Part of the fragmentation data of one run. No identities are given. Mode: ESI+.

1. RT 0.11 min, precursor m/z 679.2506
intense (50-100%): 365.1360
moderate (15-50%): 337.1049 / 366.1388
faint (0-15%): 338.1082

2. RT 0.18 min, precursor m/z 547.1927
intense (50-100%): 337.1042
moderate (15-50%): 338.1082
faint (0-15%): 233.0778

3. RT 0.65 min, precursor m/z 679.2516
intense (50-100%): 337.1046 / 365.1355
moderate (15-50%): 366.1397
faint (0-15%): 338.1071

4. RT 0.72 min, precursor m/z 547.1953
intense (50-100%): 337.1048
moderate (15-50%): 338.1075
faint (0-15%): 233.0778

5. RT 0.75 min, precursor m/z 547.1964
intense (50-100%): 337.1042
moderate (15-50%): 233.0774 / 338.1089

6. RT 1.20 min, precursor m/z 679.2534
intense (50-100%): 365.1353
moderate (15-50%): 337.1036 / 366.1395
faint (0-15%): 338.1082

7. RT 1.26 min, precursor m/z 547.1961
intense (50-100%): 337.1041
moderate (15-50%): 338.1083
faint (0-15%): 233.0780

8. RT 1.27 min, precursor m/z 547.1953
intense (50-100%): 337.1040
moderate (15-50%): 233.0777 / 338.1079

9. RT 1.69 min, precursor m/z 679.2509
intense (50-100%): 337.1040 / 365.1353
moderate (15-50%): 366.1383
faint (0-15%): 338.1055

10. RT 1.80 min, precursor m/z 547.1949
intense (50-100%): 337.1043
moderate (15-50%): 233.0778 / 338.1074

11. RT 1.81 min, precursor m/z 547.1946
intense (50-100%): 337.1053
moderate (15-50%): 233.0788 / 338.1090

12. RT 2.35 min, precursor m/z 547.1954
intense (50-100%): 337.1042
moderate (15-50%): 338.1088
faint (0-15%): 233.0781 / 339.1075

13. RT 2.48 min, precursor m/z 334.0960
intense (50-100%): 149.0597
moderate (15-50%): 105.0338
faint (0-15%): 150.0627

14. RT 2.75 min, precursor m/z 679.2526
intense (50-100%): 337.1048 / 365.1360
moderate (15-50%): 366.1397
faint (0-15%): 338.1088

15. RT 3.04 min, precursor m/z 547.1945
intense (50-100%): 337.1039
moderate (15-50%): 338.1080
faint (0-15%): 233.0798

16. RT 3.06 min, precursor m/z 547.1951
intense (50-100%): 337.1040
moderate (15-50%): 233.0776 / 338.1077

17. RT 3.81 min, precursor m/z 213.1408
intense (50-100%): 105.0345
moderate (15-50%): 95.0499 / 129.0481 / 149.0600
faint (0-15%): 77.0391 / 106.0359 / 111.0378 / 113.0162 / 145.0413 / 150.0624

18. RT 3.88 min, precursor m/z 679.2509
intense (50-100%): 337.1044 / 365.1353
moderate (15-50%): 366.1384
faint (0-15%): 338.1067

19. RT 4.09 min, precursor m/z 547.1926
intense (50-100%): 337.1044
moderate (15-50%): 338.1067
faint (0-15%): 233.0788 / 339.1109

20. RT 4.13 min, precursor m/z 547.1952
intense (50-100%): 337.1044
moderate (15-50%): 338.1060
faint (0-15%): 233.0789

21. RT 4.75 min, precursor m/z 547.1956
intense (50-100%): 337.1047
moderate (15-50%): 233.0770 / 338.1071

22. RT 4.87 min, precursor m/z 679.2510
intense (50-100%): 337.1046 / 365.1357
moderate (15-50%): 366.1388
faint (0-15%): 338.1054

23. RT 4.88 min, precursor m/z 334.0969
intense (50-100%): 149.0597
moderate (15-50%): 105.0339
faint (0-15%): 150.0634

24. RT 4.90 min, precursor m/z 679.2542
intense (50-100%): 337.1046 / 365.1352
moderate (15-50%): 366.1393
faint (0-15%): 338.1083

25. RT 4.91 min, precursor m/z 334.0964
intense (50-100%): 149.0592
moderate (15-50%): 105.0337
faint (0-15%): 150.0631

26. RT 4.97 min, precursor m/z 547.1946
intense (50-100%): 337.1038
moderate (15-50%): 338.1089
faint (0-15%): 233.0758 / 407.0583

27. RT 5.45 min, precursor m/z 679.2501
intense (50-100%): 365.1357
moderate (15-50%): 337.1045 / 366.1405
faint (0-15%): 338.1087

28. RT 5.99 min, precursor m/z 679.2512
intense (50-100%): 337.1043 / 365.1361
moderate (15-50%): 366.1394
faint (0-15%): 338.1074

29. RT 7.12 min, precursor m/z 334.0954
intense (50-100%): 149.0595
moderate (15-50%): 105.0339
faint (0-15%): 150.0627 / 197.0129 / 215.0221 / 285.0667

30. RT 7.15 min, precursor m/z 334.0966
intense (50-100%): 149.0595
moderate (15-50%): 105.0341
faint (0-15%): 106.0367 / 150.0629 / 197.0121 / 215.0258

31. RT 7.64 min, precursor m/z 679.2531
intense (50-100%): 337.1042 / 365.1355
moderate (15-50%): 366.1382
faint (0-15%): 338.1073

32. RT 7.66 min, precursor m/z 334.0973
intense (50-100%): 149.0598
moderate (15-50%): 105.0342
faint (0-15%): 150.0607 / 197.0103 / 215.0218

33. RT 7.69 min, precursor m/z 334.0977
intense (50-100%): 149.0600
moderate (15-50%): 105.0343
faint (0-15%): 150.0642 / 197.0118 / 215.0217

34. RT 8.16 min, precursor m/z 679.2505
intense (50-100%): 365.1364
moderate (15-50%): 337.1042 / 366.1393
faint (0-15%): 338.1084

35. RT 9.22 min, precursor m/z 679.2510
intense (50-100%): 337.1043 / 365.1360
moderate (15-50%): 366.1386
faint (0-15%): 338.1066

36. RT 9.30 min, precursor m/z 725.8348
intense (50-100%): 725.8344
moderate (15-50%): 337.1064
faint (0-15%): 338.1091 / 351.2230 / 438.2860 / 467.3105 / 496.3257 / 505.3270 / 563.3775 / 679.4655

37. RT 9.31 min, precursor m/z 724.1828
intense (50-100%): 117.0915 / 337.1007 / 438.2876
moderate (15-50%): 365.1383 / 380.2480 / 389.2461 / 447.3025 / 525.3505 / 563.3735 / 621.4137

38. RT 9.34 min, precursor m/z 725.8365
intense (50-100%): 725.8342
faint (0-15%): 337.1045 / 409.2706 / 438.2874 / 447.2924 / 468.3161 / 496.3254 / 505.3368 / 525.3538 / 583.3912

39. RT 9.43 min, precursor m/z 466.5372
intense (50-100%): 466.5348
faint (0-15%): 337.1059

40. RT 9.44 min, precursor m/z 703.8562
intense (50-100%): 365.1357
moderate (15-50%): 366.1371
faint (0-15%): 117.0906 / 175.1324 / 299.0578 / 337.1086 / 339.2874 / 364.2646 / 429.0842 / 563.5332

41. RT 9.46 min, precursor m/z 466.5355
intense (50-100%): 466.5339
faint (0-15%): 337.1051

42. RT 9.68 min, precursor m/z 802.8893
intense (50-100%): 802.8911
faint (0-15%): 337.1058 / 409.2678 / 438.2873 / 447.2914 / 467.3084 / 496.3313 / 554.8814 / 583.3904 / 641.4366

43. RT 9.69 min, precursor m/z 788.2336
intense (50-100%): 184.0727
faint (0-15%): 117.0913 / 137.1052 / 157.1210 / 175.1350 / 185.0791 / 186.1260 / 337.1061 / 621.4187 / 786.5978

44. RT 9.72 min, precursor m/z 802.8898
intense (50-100%): 802.8874
moderate (15-50%): 409.2705
faint (0-15%): 117.0913 / 186.1235 / 337.1037 / 351.2246 / 438.7891 / 467.3103 / 467.8199 / 554.3675

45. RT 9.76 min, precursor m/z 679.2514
intense (50-100%): 337.1047 / 365.1356
moderate (15-50%): 366.1385
faint (0-15%): 338.1073

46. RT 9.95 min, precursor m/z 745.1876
intense (50-100%): 745.1827
moderate (15-50%): 337.1057
faint (0-15%): 117.0909 / 175.1325 / 409.2658 / 439.2881 / 467.3082 / 496.3318 / 554.3746 / 679.4615

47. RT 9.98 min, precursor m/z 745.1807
intense (50-100%): 745.1819
moderate (15-50%): 337.1021
faint (0-15%): 175.1337 / 409.2603 / 447.2974 / 467.3135 / 467.8130 / 505.3273 / 525.3542 / 679.4589

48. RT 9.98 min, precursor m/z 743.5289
intense (50-100%): 337.1028
moderate (15-50%): 175.1307 / 186.1259 / 365.1364 / 381.2487 / 409.2658 / 467.3144 / 525.3565 / 621.4312 / 737.5036

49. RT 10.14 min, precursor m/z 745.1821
intense (50-100%): 745.1817
faint (0-15%): 117.0907 / 337.1046 / 409.2670 / 438.2909 / 447.2896 / 496.3286 / 525.3491 / 679.4573 / 737.4996

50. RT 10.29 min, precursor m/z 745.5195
intense (50-100%): 745.5163
moderate (15-50%): 117.0912 / 438.2910 / 679.4581
faint (0-15%): 186.1214 / 313.1993 / 467.3119 / 496.3329 / 525.3502 / 737.5073

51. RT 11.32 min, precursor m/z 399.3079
intense (50-100%): 399.3093
moderate (15-50%): 352.6793
faint (0-15%): 115.9629 / 147.1180 / 191.1420 / 208.0375 / 248.0721 / 264.0987 / 353.1768 / 353.6830

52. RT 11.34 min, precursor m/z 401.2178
intense (50-100%): 399.3084
moderate (15-50%): 115.9643 / 248.0704 / 352.6796 / 353.1764 / 353.6783
faint (0-15%): 133.9751 / 191.1435 / 264.1011 / 354.1764

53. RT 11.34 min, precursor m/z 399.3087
intense (50-100%): 399.3085
moderate (15-50%): 352.6784
faint (0-15%): 115.9646 / 117.9589 / 133.9732 / 248.0676 / 264.1017 / 266.1015 / 353.1864 / 353.6784

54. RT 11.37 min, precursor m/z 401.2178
intense (50-100%): 399.3099
moderate (15-50%): 115.9630 / 352.6788
faint (0-15%): 116.9720 / 133.9750 / 147.1167 / 248.0682 / 353.1820 / 353.6790 / 354.1810

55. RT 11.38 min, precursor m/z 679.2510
intense (50-100%): 337.1046 / 365.1349
moderate (15-50%): 366.1377
faint (0-15%): 338.1058 / 367.1405

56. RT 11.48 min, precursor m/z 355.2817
intense (50-100%): 355.2825
faint (0-15%): 105.0339 / 115.9632 / 133.9740

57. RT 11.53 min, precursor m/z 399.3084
intense (50-100%): 399.3072
faint (0-15%): 115.9629 / 116.9754 / 117.9598 / 133.9755 / 190.9941 / 379.3229 / 397.2878

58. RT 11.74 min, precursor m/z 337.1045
intense (50-100%): 337.1050
faint (0-15%): 175.9957 / 335.1412 / 335.1819

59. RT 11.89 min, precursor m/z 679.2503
intense (50-100%): 337.1051 / 365.1363
moderate (15-50%): 366.1384
faint (0-15%): 338.1092

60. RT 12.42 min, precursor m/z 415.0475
intense (50-100%): 149.0596
moderate (15-50%): 105.0341 / 238.9993 / 283.0270
faint (0-15%): 150.0649 / 150.9843 / 195.0101 / 212.9846 / 230.9978

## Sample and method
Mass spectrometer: maXis
Run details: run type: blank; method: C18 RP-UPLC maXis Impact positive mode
